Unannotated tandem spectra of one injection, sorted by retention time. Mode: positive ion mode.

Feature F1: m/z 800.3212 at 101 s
280.097(100), 281.099(8), 345.077(8), 363.085(4), 410.155(12), 410.657(5), 540.213(24), 540.714(21), 541.215(8)

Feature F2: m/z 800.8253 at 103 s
280.096(100), 281.099(7), 283.105(5), 345.076(10), 363.085(6), 410.153(13), 410.657(6), 540.211(28), 540.712(17), 541.213(8)

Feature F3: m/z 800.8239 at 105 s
280.096(100), 281.099(7), 283.105(5), 345.076(10), 363.085(6), 410.154(9), 410.655(6), 540.211(28), 540.712(16), 541.212(9)

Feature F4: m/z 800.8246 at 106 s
280.096(100), 281.098(7), 283.106(4), 345.074(10), 363.087(5), 410.154(11), 410.655(6), 540.211(24), 540.714(18), 541.213(7)

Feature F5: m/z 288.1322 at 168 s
81.045(5), 110.059(9), 111.066(4), 123.067(49), 187.098(5), 201.114(10), 202.122(6), 229.109(21), 230.117(51), 232.096(5), 233.104(20), 245.104(45), 247.120(11), 257.104(37), 258.112(6), 261.099(100), 275.115(67)

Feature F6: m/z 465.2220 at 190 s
123.067(5), 211.145(14), 291.146(100), 292.150(18)

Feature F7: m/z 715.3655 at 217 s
84.960(5), 249.091(6), 267.102(4), 295.097(95), 296.101(10), 313.107(100), 314.110(12), 331.118(54), 332.121(7), 505.233(69), 506.236(16), 523.242(24), 524.249(8)

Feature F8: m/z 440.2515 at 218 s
211.144(20), 233.126(100), 248.129(4), 251.137(12), 335.184(5), 344.191(10), 344.692(6)

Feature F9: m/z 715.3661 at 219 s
84.959(6), 249.091(6), 267.103(5), 295.097(87), 296.099(13), 313.107(100), 314.111(13), 331.118(53), 332.123(7), 505.232(59), 506.236(15), 523.243(24), 524.247(5)

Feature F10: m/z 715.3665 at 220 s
84.960(5), 249.091(6), 267.102(4), 295.096(79), 296.100(11), 313.108(100), 314.111(16), 331.118(65), 332.122(10), 505.233(66), 506.235(20), 523.244(26), 524.245(7)

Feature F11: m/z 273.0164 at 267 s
179.995(3), 184.994(4), 207.987(3), 211.008(8), 214.976(7), 215.961(4), 216.971(4), 223.011(11), 225.015(6), 226.021(7), 242.971(54), 243.974(6), 244.968(7), 255.991(3), 257.994(25), 258.998(4), 271.146(5), 273.018(100)

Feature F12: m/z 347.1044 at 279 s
96.055(1), 122.057(2), 130.065(1), 139.084(15), 196.094(5), 217.045(2), 329.991(2), 347.107(100)

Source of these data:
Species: Burkholderia
MS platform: impact
Time: 48 h
Strain: Burkholderia cenocepacia J2315
Medium: LB
Extract: ethyl acetate
Genotype: wild type
Dataset: Burkholderia trimethoprim LB
Repository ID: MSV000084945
